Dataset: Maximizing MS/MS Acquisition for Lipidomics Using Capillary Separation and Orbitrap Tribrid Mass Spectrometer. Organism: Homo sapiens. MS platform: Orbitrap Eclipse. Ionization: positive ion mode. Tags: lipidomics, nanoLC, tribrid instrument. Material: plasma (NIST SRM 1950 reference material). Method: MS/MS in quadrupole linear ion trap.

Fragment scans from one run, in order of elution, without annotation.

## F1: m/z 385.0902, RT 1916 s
73.0000: 145 / 99.0310: 209 / 148.9621: 202 / 221.0121: 403 / 225.0280: 885 / 227.0320: 155 / 239.0220: 396 / 295.0251: 161 / 299.0341: 236 / 356.7830: 999

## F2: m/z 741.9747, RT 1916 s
184.0831: 386 / 410.9040: 237 / 425.7970: 283 / 452.9480: 258 / 467.7360: 370 / 494.8590: 701 / 509.8911: 519 / 536.9460: 999 / 618.6640: 355 / 619.0140: 429

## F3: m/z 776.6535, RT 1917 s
86.0060: 108 / 146.9250: 183 / 184.1010: 999 / 185.0240: 72 / 315.3111: 43 / 385.3990: 53 / 571.6510: 133 / 593.5790: 323 / 652.6490: 280 / 717.5571: 190

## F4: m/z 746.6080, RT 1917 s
86.0300: 33 / 146.9431: 46 / 184.0860: 999 / 185.0700: 149 / 287.2251: 49 / 606.6461: 145 / 623.5360: 89

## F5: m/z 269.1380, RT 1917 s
54.9351: 507 / 55.9080: 84 / 56.9780: 392 / 80.9480: 77 / 99.0960: 999 / 100.0321: 629 / 109.0480: 82 / 158.0040: 164 / 228.0051: 148 / 252.1341: 78

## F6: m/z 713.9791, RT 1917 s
382.7150: 761 / 425.0110: 349 / 439.8200: 346 / 466.7780: 678 / 481.8630: 249 / 508.8921: 999 / 512.8331: 595 / 540.9420: 552 / 576.9371: 465 / 603.9451: 438

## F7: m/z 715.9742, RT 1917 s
385.8361: 710 / 426.9250: 670 / 427.8260: 751 / 442.7940: 562 / 469.6770: 496 / 470.0020: 630 / 484.8530: 606 / 511.9101: 999 / 579.9300: 927 / 607.0270: 981

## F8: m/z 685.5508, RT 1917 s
184.0350: 115 / 225.0111: 63 / 264.2180: 72 / 265.1210: 75 / 282.2201: 147 / 283.1021: 126 / 300.3290: 69 / 570.5970: 999 / 649.6030: 104 / 667.6680: 462

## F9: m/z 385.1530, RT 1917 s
73.0300: 361 / 148.9700: 296 / 161.9000: 378 / 217.9790: 239 / 224.9580: 512 / 227.0710: 999 / 241.0840: 365 / 245.9880: 236 / 301.0370: 270 / 358.7310: 519

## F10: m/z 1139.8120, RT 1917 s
252.2860: 193 / 264.2421: 999 / 265.2040: 779 / 266.1601: 581 / 616.9660: 148 / 617.7850: 160 / 618.6060: 134 / 633.6611: 435 / 634.6530: 350 / 789.4110: 127

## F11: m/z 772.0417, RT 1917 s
148.9280: 156 / 184.0730: 999 / 221.1390: 357 / 225.0150: 343 / 239.1410: 325 / 295.1071: 271 / 299.1230: 200 / 354.9620: 72 / 369.1960: 158 / 490.0170: 92

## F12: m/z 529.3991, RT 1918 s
86.0691: 43 / 102.1301: 150 / 104.1111: 759 / 184.0641: 999 / 511.4351: 193

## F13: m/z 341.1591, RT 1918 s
56.9590: 198 / 70.9611: 108 / 72.9971: 804 / 81.1080: 69 / 91.0260: 719 / 95.0890: 85 / 98.9441: 999 / 109.1450: 62 / 323.2961: 65 / 324.9700: 214

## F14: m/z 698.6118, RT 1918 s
94.0311: 45 / 149.0180: 60 / 166.9380: 71 / 221.0771: 163 / 225.0250: 190 / 239.0200: 114 / 295.0930: 88 / 299.2690: 51 / 369.0341: 62 / 394.4550: 999

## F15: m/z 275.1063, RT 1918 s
81.0490: 183 / 95.0530: 196 / 104.9510: 999 / 109.0441: 259 / 111.1001: 192 / 123.0571: 415 / 135.1300: 213 / 173.1070: 197 / 197.0220: 784 / 257.2850: 422

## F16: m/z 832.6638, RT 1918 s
86.0981: 95 / 146.9720: 87 / 183.9870: 999 / 185.0470: 101 / 627.6570: 56 / 649.6050: 541 / 773.5161: 204

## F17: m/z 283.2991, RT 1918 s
54.9501: 114 / 88.0701: 342 / 142.0820: 999

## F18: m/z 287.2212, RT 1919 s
54.9280: 317 / 69.0041: 694 / 98.9640: 999 / 109.1490: 298 / 111.0580: 865 / 123.1300: 382 / 124.9451: 343 / 134.9681: 259 / 161.0741: 317 / 269.0220: 752

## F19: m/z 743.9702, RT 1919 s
184.0590: 999 / 412.7420: 654 / 427.5150: 264 / 454.6980: 634 / 496.9100: 849 / 511.8290: 902 / 538.9000: 879 / 539.2911: 348 / 620.6130: 752 / 620.9860: 653

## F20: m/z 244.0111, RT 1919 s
54.9230: 843 / 72.9781: 207 / 83.0291: 999 / 111.9260: 47 / 121.0881: 42 / 157.9341: 54 / 159.9590: 201 / 188.0271: 61 / 216.0451: 100 / 226.0701: 53

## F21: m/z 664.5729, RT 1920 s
264.3250: 252 / 439.2101: 100 / 440.2520: 149 / 495.3000: 380 / 496.3621: 999 / 540.7791: 73 / 551.3510: 210 / 552.3500: 850 / 608.3860: 551 / 647.5090: 161

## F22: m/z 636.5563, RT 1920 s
81.0470: 125 / 95.0561: 130 / 337.2640: 349 / 338.3930: 300 / 339.1341: 287 / 340.3120: 277 / 525.1951: 492 / 525.6940: 140 / 581.2980: 999 / 602.6690: 705

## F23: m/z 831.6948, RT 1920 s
86.0021: 162 / 147.0090: 142 / 184.0110: 998 / 185.0571: 196 / 186.0570: 44 / 628.5590: 45 / 649.5161: 58 / 650.5690: 999 / 774.5891: 440

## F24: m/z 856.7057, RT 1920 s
86.0760: 74 / 184.1030: 999 / 184.9091: 205 / 186.0750: 105 / 674.5780: 68

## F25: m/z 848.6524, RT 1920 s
86.0841: 90 / 146.9940: 60 / 184.0081: 999 / 643.6141: 31 / 665.6220: 87 / 789.5671: 191

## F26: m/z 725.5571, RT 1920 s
86.0741: 62 / 146.9190: 88 / 184.1220: 43 / 362.2440: 45 / 542.5621: 999 / 666.5261: 713

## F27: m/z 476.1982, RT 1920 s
88.0870: 297 / 141.9590: 999 / 149.0180: 423 / 227.1190: 372 / 241.1470: 287 / 284.6901: 354 / 297.1260: 313 / 298.1700: 319 / 301.0430: 360 / 371.9710: 328

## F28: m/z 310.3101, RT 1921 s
58.9870: 566 / 80.9071: 146 / 83.0970: 343 / 97.0560: 424 / 101.0290: 999 / 111.1001: 171 / 114.0551: 156 / 123.0140: 183 / 249.9380: 148 / 265.2111: 227

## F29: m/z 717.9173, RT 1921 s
184.0390: 999 / 358.7591: 80 / 386.7791: 120 / 428.7580: 235 / 470.9011: 154 / 513.0200: 309 / 523.8120: 98 / 544.8400: 95 / 580.8101: 103 / 607.9840: 77

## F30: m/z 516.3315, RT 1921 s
85.0501: 133 / 102.1100: 999 / 119.0590: 319 / 126.8860: 70 / 135.0400: 57 / 154.0191: 44 / 327.2050: 211 / 355.2520: 519 / 404.3220: 58 / 499.2971: 63

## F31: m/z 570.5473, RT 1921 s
67.0390: 524 / 69.0531: 417 / 71.0591: 697 / 81.0680: 999 / 83.0481: 502 / 85.0701: 683 / 109.1100: 661 / 135.1411: 478 / 225.2130: 797 / 272.2501: 558

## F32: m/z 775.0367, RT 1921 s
86.0730: 36 / 184.1220: 313 / 314.3730: 559 / 315.3070: 999 / 425.8340: 74 / 467.8411: 87 / 509.9301: 78 / 513.9020: 55 / 577.9240: 81 / 715.1280: 45

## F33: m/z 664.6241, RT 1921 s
264.2510: 273 / 439.2260: 89 / 440.2940: 143 / 495.3400: 379 / 496.3310: 999 / 551.3940: 212 / 552.3590: 850 / 608.4390: 488 / 628.6431: 82 / 647.5330: 149

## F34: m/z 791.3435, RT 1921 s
184.0540: 999 / 184.9900: 47 / 264.3200: 88 / 314.3730: 127 / 315.3250: 216 / 651.5840: 44 / 733.5250: 62 / 775.1580: 91

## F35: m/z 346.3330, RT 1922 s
80.9511: 578 / 83.0720: 631 / 95.1130: 969 / 97.0880: 613 / 99.0321: 999 / 102.0950: 511 / 107.0511: 507 / 109.0151: 469 / 121.0440: 470 / 135.0531: 526

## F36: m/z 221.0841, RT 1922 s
56.9711: 58 / 72.9951: 201 / 75.0520: 70 / 90.9810: 176 / 93.0330: 81 / 95.1130: 46 / 121.0930: 75 / 148.9581: 999 / 177.0530: 70 / 208.9870: 69

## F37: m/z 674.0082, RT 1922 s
314.2840: 158 / 396.6620: 242 / 397.1281: 167 / 423.8661: 475 / 439.0210: 221 / 465.8570: 608 / 480.8960: 195 / 508.0090: 676 / 522.8850: 249 / 549.9631: 999

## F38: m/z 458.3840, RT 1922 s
71.0600: 81 / 109.1080: 184 / 127.0300: 999 / 153.0010: 91 / 181.1280: 111 / 185.1451: 118 / 189.1131: 73 / 199.1260: 293 / 203.1370: 429 / 308.2350: 642

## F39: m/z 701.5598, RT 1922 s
132.9581: 32 / 167.0401: 56 / 177.2270: 44 / 184.0060: 999 / 185.1040: 202 / 226.9970: 45 / 239.0430: 52 / 297.1041: 42 / 299.9501: 32 / 339.3351: 79

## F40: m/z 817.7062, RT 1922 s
86.0790: 60 / 125.0291: 31 / 146.9700: 56 / 184.0170: 999 / 185.0571: 214 / 186.0361: 85 / 634.4720: 34 / 671.5880: 36 / 693.6660: 72 / 758.5920: 102

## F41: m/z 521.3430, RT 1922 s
102.0120: 212 / 104.1050: 542 / 149.0470: 73 / 184.0510: 999 / 185.0690: 203 / 223.1461: 78 / 265.1801: 79 / 299.0870: 98 / 485.3830: 82 / 503.5331: 336

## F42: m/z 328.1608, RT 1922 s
56.9870: 94 / 73.0921: 109 / 91.0960: 112 / 98.9290: 240 / 221.0271: 989 / 225.0660: 461 / 233.1351: 94 / 233.9810: 117 / 238.1240: 74 / 239.0051: 999

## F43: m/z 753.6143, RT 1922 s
86.0700: 35 / 184.0110: 999 / 185.0341: 286 / 186.0450: 121 / 570.6071: 86

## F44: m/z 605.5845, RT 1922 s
71.0610: 59 / 81.0620: 53 / 95.0310: 71 / 97.0510: 43 / 109.0640: 58 / 225.1801: 68 / 265.2800: 61 / 299.2560: 823 / 346.3271: 999 / 570.6071: 840

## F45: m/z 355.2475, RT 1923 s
57.0421: 269 / 73.0561: 730 / 91.0930: 726 / 95.0570: 90 / 165.0530: 87 / 249.1810: 295 / 267.1681: 157 / 268.9620: 206 / 277.0630: 100 / 285.0331: 999

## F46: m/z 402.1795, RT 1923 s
99.0981: 838 / 100.0480: 389 / 221.1190: 329 / 222.0670: 557 / 225.0150: 758 / 226.0081: 999 / 239.0700: 565 / 240.0460: 611 / 296.0521: 834 / 300.1700: 417

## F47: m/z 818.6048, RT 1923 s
86.0690: 55 / 184.0410: 999 / 185.0600: 74 / 186.1000: 50 / 635.5310: 76 / 759.5551: 138

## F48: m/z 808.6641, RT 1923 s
86.1021: 65 / 146.9691: 58 / 184.1250: 999 / 603.5630: 48 / 625.5880: 163 / 749.6050: 87

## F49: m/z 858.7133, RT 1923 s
124.9990: 31 / 146.9070: 60 / 184.1660: 999 / 185.1021: 264 / 186.0140: 92 / 187.0880: 31 / 653.6370: 48 / 675.6690: 228 / 799.5770: 104

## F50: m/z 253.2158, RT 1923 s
57.0040: 739 / 69.0640: 365 / 81.0561: 497 / 95.0111: 596 / 98.9450: 958 / 109.0031: 458 / 123.0840: 581 / 141.0220: 656 / 197.1090: 999 / 228.9450: 494

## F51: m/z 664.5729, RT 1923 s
264.3190: 197 / 265.3000: 286 / 440.1930: 133 / 441.1580: 117 / 496.3780: 726 / 497.3730: 999 / 552.3431: 389 / 553.2891: 830 / 609.4660: 427 / 648.5441: 294

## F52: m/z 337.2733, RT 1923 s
56.9831: 601 / 66.9180: 432 / 69.0351: 431 / 95.0800: 911 / 109.1121: 468 / 123.0800: 526 / 137.1111: 512 / 220.9890: 560 / 249.1380: 999 / 277.1641: 876

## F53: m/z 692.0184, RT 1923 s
381.7380: 152 / 382.8030: 293 / 423.7870: 208 / 424.8280: 295 / 465.7460: 224 / 507.8351: 309 / 522.0040: 149 / 522.7720: 221 / 550.0790: 999 / 631.8610: 399

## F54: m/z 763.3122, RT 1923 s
85.9560: 33 / 184.0650: 999 / 185.0511: 314 / 186.0190: 178 / 187.0010: 40 / 286.2370: 116 / 746.3231: 47

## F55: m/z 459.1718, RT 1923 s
149.0780: 285 / 158.9821: 844 / 167.0650: 324 / 221.0590: 250 / 225.0580: 436 / 239.1631: 277 / 240.1330: 453 / 298.9631: 183 / 300.1570: 445 / 383.2740: 999

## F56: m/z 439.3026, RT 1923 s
56.9821: 103 / 327.0610: 999 / 379.2740: 55 / 383.1250: 899

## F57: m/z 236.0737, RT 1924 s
55.9351: 184 / 57.0200: 351 / 58.0831: 200 / 94.9710: 494 / 102.0960: 111 / 104.0520: 178 / 105.0230: 101 / 141.0081: 504 / 180.0401: 354 / 219.0051: 999

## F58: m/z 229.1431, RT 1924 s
54.9870: 152 / 56.9610: 69 / 69.0261: 287 / 88.0440: 140 / 95.0630: 83 / 100.0711: 999 / 114.0741: 171 / 115.0430: 127 / 123.0100: 62 / 150.9491: 124

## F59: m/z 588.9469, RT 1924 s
356.9700: 718 / 371.7510: 997 / 396.8110: 198 / 397.8030: 387 / 399.0041: 507 / 439.6770: 240 / 440.8791: 999 / 455.7310: 514 / 456.0590: 257 / 483.0100: 182

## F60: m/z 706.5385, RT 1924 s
184.0640: 999 / 185.1290: 101 / 185.9820: 40

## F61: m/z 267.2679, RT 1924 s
56.9421: 999 / 68.9891: 305 / 81.0650: 245 / 95.1240: 302 / 97.0810: 172 / 99.0690: 193 / 109.1031: 208 / 123.0420: 219 / 148.9491: 197 / 151.0930: 172

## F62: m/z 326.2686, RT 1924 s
56.9830: 408 / 59.0020: 909 / 61.9601: 195 / 70.9841: 292 / 85.0470: 206 / 89.0260: 266 / 121.0610: 289 / 165.1960: 246 / 183.0210: 217 / 241.9340: 999

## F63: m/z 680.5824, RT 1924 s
379.2770: 122 / 383.3141: 186 / 407.2451: 118 / 439.1920: 67 / 495.3300: 648 / 551.3340: 999 / 575.6221: 54 / 607.4631: 980 / 662.5120: 71 / 663.4741: 517

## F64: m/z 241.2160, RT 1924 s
54.9500: 703 / 56.9610: 999 / 68.9791: 690 / 71.0290: 364 / 83.1190: 492 / 93.0400: 382 / 97.0190: 407 / 105.0491: 532 / 185.1620: 402 / 223.0110: 797

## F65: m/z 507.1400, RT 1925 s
104.0750: 227 / 122.9800: 999 / 124.0150: 319 / 353.8050: 155 / 381.7320: 409 / 395.9080: 126 / 412.0740: 268 / 423.9451: 218 / 448.4450: 127 / 490.1940: 177

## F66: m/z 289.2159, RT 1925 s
56.9580: 411 / 81.0010: 352 / 95.0671: 428 / 99.0311: 999 / 109.0841: 265 / 121.0270: 466 / 134.9050: 263 / 187.0950: 326 / 243.1320: 425 / 271.1160: 871

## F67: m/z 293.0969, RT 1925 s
56.9920: 70 / 58.8871: 110 / 71.0240: 71 / 83.0620: 100 / 101.0721: 951 / 123.0201: 999 / 148.9480: 338 / 190.9550: 67 / 197.1070: 69 / 236.9460: 73

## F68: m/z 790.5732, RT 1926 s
183.9931: 999 / 184.9821: 233 / 185.9830: 95 / 731.5781: 67

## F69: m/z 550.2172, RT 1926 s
221.0350: 125 / 222.0520: 121 / 239.1470: 154 / 240.0440: 169 / 356.9991: 136 / 384.7200: 999 / 426.7841: 500 / 468.7630: 178 / 497.2780: 175 / 510.8160: 133

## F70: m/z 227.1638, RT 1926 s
54.9530: 999 / 56.9701: 43 / 69.0490: 31 / 72.9101: 192 / 83.0970: 459 / 100.0820: 48 / 122.9751: 31 / 209.0760: 55

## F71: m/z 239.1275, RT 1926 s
57.0080: 290 / 73.0171: 134 / 88.9570: 144 / 91.0380: 438 / 95.0511: 216 / 105.0080: 202 / 109.0640: 139 / 123.0960: 209 / 221.0370: 619 / 239.1310: 999

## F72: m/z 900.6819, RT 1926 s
86.0790: 158 / 146.9951: 191 / 184.0390: 339 / 695.6151: 146 / 717.5850: 689 / 718.2241: 39 / 841.6730: 999 / 900.6870: 304

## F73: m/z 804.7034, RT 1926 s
86.0981: 113 / 147.0290: 161 / 184.1030: 999 / 185.1001: 221 / 186.0560: 81 / 495.2080: 36 / 551.3060: 48 / 599.5410: 82 / 621.5961: 741 / 745.4901: 284

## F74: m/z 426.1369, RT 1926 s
71.0560: 102 / 85.0280: 78 / 101.0731: 219 / 229.0380: 646 / 270.9330: 454 / 288.9980: 78 / 348.9861: 123 / 355.6690: 999 / 383.7080: 199 / 409.2701: 77

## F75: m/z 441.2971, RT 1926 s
56.9210: 36 / 95.0140: 36 / 99.0291: 999 / 158.9030: 76 / 180.9950: 37 / 315.1580: 38 / 352.2170: 342 / 381.3470: 78 / 385.1460: 38

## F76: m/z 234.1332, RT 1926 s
44.9060: 199 / 54.9830: 149 / 71.0070: 129 / 82.9810: 130 / 89.0450: 150 / 111.0700: 517 / 155.0630: 798 / 173.0320: 999 / 199.0850: 148 / 217.1131: 886

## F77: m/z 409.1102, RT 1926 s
56.9721: 74 / 68.9580: 128 / 70.9750: 78 / 80.9881: 100 / 82.9940: 112 / 111.1190: 111 / 136.9900: 60 / 228.9630: 999 / 271.0171: 769 / 391.1310: 85

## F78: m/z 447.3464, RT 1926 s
56.9580: 180 / 71.0051: 246 / 73.0431: 190 / 85.0810: 223 / 148.9940: 999 / 150.0060: 346 / 360.2770: 125 / 360.9260: 238 / 361.8490: 204 / 362.2310: 241

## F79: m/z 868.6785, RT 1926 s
86.0730: 119 / 146.9930: 61 / 184.1060: 999 / 600.5430: 71 / 685.6680: 62 / 724.4790: 35 / 783.4420: 58 / 783.7430: 75 / 868.6820: 262

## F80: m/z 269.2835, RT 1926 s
55.0021: 316 / 57.0391: 41 / 69.0601: 34 / 81.0571: 40 / 83.0670: 37 / 98.9690: 999

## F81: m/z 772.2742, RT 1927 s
146.9861: 378 / 184.1131: 551 / 239.0181: 291 / 240.0341: 221 / 314.2701: 631 / 315.3670: 999 / 510.0330: 211 / 570.6390: 268 / 592.5770: 722 / 716.5790: 394

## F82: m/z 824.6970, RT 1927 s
146.8631: 49 / 184.0831: 999 / 264.2501: 147 / 619.5980: 36 / 640.6520: 78 / 641.6430: 659 / 644.6810: 31 / 764.6890: 40 / 765.6960: 536

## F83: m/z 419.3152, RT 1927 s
57.0350: 774 / 71.0820: 959 / 85.1030: 591 / 94.9881: 431 / 148.9760: 701 / 149.9681: 438 / 151.0631: 369 / 170.8300: 353 / 171.1811: 999 / 172.1240: 924

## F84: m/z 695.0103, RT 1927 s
149.0200: 304 / 167.0490: 230 / 221.0750: 630 / 224.9940: 685 / 227.0750: 150 / 239.0661: 999 / 295.1331: 602 / 299.0270: 584 / 369.1480: 509 / 556.0171: 133

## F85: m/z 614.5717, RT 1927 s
313.3360: 750 / 341.3221: 346 / 354.9181: 456 / 382.8370: 861 / 424.7290: 754 / 425.2131: 397 / 466.7470: 999 / 508.8630: 462 / 551.0400: 523 / 579.5070: 939

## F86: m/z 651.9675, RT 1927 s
383.7260: 572 / 425.8140: 404 / 440.7641: 146 / 467.8720: 661 / 509.9580: 737 / 525.0060: 464 / 552.0110: 999 / 556.9960: 141 / 583.8450: 188 / 633.6890: 169

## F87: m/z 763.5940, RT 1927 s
86.0430: 39 / 184.0110: 999 / 185.0571: 318 / 186.1040: 188 / 286.2891: 51

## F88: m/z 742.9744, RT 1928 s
183.9890: 999 / 453.7880: 161 / 468.7910: 148 / 469.4700: 69 / 496.0350: 72 / 510.9341: 127 / 537.8220: 282 / 577.8661: 88 / 619.7531: 82 / 620.1930: 117

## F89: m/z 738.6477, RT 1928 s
86.0970: 41 / 147.0650: 31 / 184.0520: 999 / 185.1190: 195 / 186.0610: 114 / 467.3560: 30 / 535.7781: 57 / 599.5040: 190 / 617.7300: 31 / 681.6100: 42

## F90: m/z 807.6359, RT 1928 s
146.9960: 32 / 184.0020: 999 / 185.0511: 131 / 624.6411: 158 / 748.5430: 92

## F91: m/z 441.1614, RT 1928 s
99.0230: 999 / 109.0690: 130 / 153.0970: 95 / 159.0140: 135 / 199.0321: 119 / 265.2071: 82 / 315.2320: 104 / 352.0481: 410 / 357.0070: 83 / 381.1971: 195

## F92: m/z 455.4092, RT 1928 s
56.9050: 78 / 149.1470: 134 / 167.1071: 166 / 213.1711: 121 / 231.1451: 999 / 357.3020: 78 / 358.0250: 77 / 385.4360: 95 / 385.8340: 71 / 413.8360: 75

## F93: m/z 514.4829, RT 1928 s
88.0350: 999 / 99.9570: 156 / 356.8740: 296 / 398.8100: 100 / 399.6711: 97 / 402.1110: 83 / 426.6500: 192 / 427.0250: 121 / 458.3771: 162 / 514.4890: 424

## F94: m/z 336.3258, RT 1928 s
66.9240: 570 / 69.0580: 587 / 81.0041: 736 / 83.0511: 592 / 89.0311: 545 / 123.0620: 999 / 148.9840: 597 / 301.3290: 680 / 318.3441: 594 / 319.2320: 823

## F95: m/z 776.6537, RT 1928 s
86.0940: 202 / 146.9490: 511 / 184.0611: 999 / 469.8640: 107 / 511.9231: 169 / 571.5950: 314 / 592.6450: 186 / 593.6350: 789 / 652.6450: 819 / 717.6430: 484

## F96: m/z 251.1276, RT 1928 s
56.9561: 129 / 59.0681: 999 / 95.0940: 132 / 98.9501: 319 / 117.0060: 55 / 120.0250: 85 / 121.0280: 60 / 148.9660: 246 / 152.9980: 93 / 232.9710: 61

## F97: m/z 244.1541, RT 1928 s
55.0041: 939 / 72.9311: 287 / 83.0540: 999 / 85.0210: 45 / 112.0040: 55 / 113.9820: 47 / 129.9951: 59 / 160.0190: 243 / 216.0891: 105 / 226.0840: 99

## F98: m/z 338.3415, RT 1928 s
56.9790: 999 / 70.9780: 295 / 83.0580: 530 / 97.0591: 318 / 100.0660: 623 / 182.1130: 325 / 193.0090: 311 / 210.1250: 548 / 227.1390: 304 / 248.9980: 282

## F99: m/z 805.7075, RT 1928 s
86.1040: 107 / 147.0201: 254 / 184.0701: 783 / 185.0070: 211 / 185.9950: 103 / 552.3370: 68 / 608.4960: 50 / 621.5070: 179 / 622.4410: 999 / 746.5261: 378

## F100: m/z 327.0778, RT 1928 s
56.9871: 133 / 73.0161: 129 / 90.9301: 100 / 95.0030: 75 / 99.0030: 521 / 221.1160: 999 / 225.0031: 277 / 232.9711: 95 / 234.0530: 130 / 239.0560: 950

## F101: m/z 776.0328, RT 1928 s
221.0871: 640 / 223.0630: 701 / 225.0441: 877 / 227.0051: 581 / 239.0280: 999 / 240.0490: 686 / 241.0220: 862 / 297.2690: 545 / 426.8800: 555 / 510.9570: 871

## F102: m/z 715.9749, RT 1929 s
384.7671: 822 / 426.8070: 925 / 468.8770: 804 / 483.8470: 362 / 510.9620: 999 / 514.9100: 396 / 542.8690: 397 / 564.9321: 279 / 578.9280: 700 / 606.0220: 571

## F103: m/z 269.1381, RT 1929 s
54.9150: 316 / 56.0040: 80 / 56.9621: 290 / 71.0431: 179 / 85.0050: 70 / 99.1330: 999 / 100.1021: 655 / 158.0860: 181 / 168.1370: 85 / 228.1081: 88

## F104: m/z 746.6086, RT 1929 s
86.0660: 37 / 146.9660: 58 / 184.0571: 999 / 184.9910: 174 / 601.5010: 30 / 623.5690: 114

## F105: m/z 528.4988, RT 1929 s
85.0890: 106 / 88.9291: 34 / 102.1311: 999 / 104.1220: 122 / 184.0870: 171

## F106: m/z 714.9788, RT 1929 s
355.8320: 453 / 383.8250: 656 / 425.8021: 907 / 440.7080: 382 / 467.8200: 657 / 509.8810: 999 / 513.8670: 495 / 541.9940: 385 / 578.0421: 666 / 604.9871: 525

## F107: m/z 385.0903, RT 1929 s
99.0451: 545 / 149.0310: 162 / 159.9690: 137 / 166.9680: 157 / 221.1100: 297 / 224.9760: 873 / 239.1481: 421 / 243.9800: 162 / 299.0240: 257 / 356.7870: 999

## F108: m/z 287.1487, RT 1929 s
54.9690: 203 / 68.9950: 93 / 72.9761: 120 / 80.9860: 163 / 99.0740: 999 / 117.0560: 184 / 213.1580: 103 / 215.1420: 90 / 227.0481: 96 / 269.1990: 135

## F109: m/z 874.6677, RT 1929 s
86.0861: 139 / 146.9470: 94 / 184.0800: 999 / 314.2591: 758 / 572.2970: 53 / 577.6450: 62 / 601.5961: 80 / 691.6450: 606 / 692.1760: 79 / 815.6591: 585

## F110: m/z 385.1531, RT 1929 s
161.9640: 326 / 166.9810: 334 / 221.1220: 263 / 223.0661: 294 / 225.0610: 717 / 227.0370: 999 / 240.9730: 340 / 245.8730: 339 / 298.0860: 395 / 301.1100: 264

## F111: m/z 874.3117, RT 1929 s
86.0510: 79 / 104.1400: 58 / 146.8811: 31 / 183.9640: 324 / 314.3560: 999 / 691.7070: 69 / 806.7070: 35 / 815.6661: 263

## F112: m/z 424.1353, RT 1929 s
57.0030: 53 / 89.0570: 84 / 98.9690: 999 / 133.1110: 87 / 202.1881: 45 / 300.2151: 37 / 352.0851: 76 / 353.7540: 178 / 382.1431: 43 / 407.3430: 42

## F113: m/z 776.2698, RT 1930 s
221.1110: 780 / 223.1080: 654 / 225.1140: 825 / 227.0590: 681 / 239.1370: 999 / 240.1140: 634 / 241.1210: 781 / 297.1300: 507 / 299.0800: 532 / 301.0780: 607

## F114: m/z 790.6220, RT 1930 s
86.0601: 51 / 184.0880: 999 / 185.0450: 231 / 186.0390: 103 / 731.5840: 46

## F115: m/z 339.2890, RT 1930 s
57.0391: 853 / 69.0040: 810 / 71.0331: 387 / 81.0970: 600 / 97.0910: 999 / 111.0820: 479 / 121.1400: 486 / 283.0820: 396 / 304.3040: 412 / 322.3661: 416

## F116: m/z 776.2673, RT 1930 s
221.0891: 571 / 223.1111: 793 / 225.0370: 831 / 226.0530: 536 / 226.9810: 850 / 239.1260: 889 / 240.0960: 732 / 241.1160: 999 / 297.0800: 611 / 301.0800: 668

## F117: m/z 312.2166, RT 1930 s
56.9781: 983 / 165.0741: 259 / 221.0670: 645 / 222.0420: 561 / 225.8490: 261 / 239.1630: 282 / 239.9520: 999 / 248.9851: 363 / 249.2980: 298 / 267.1650: 356

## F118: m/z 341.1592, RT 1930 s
54.9500: 118 / 56.9470: 199 / 71.0360: 121 / 73.0191: 928 / 81.0450: 96 / 84.9530: 76 / 91.0460: 874 / 99.0220: 999 / 109.0660: 98 / 325.0471: 323
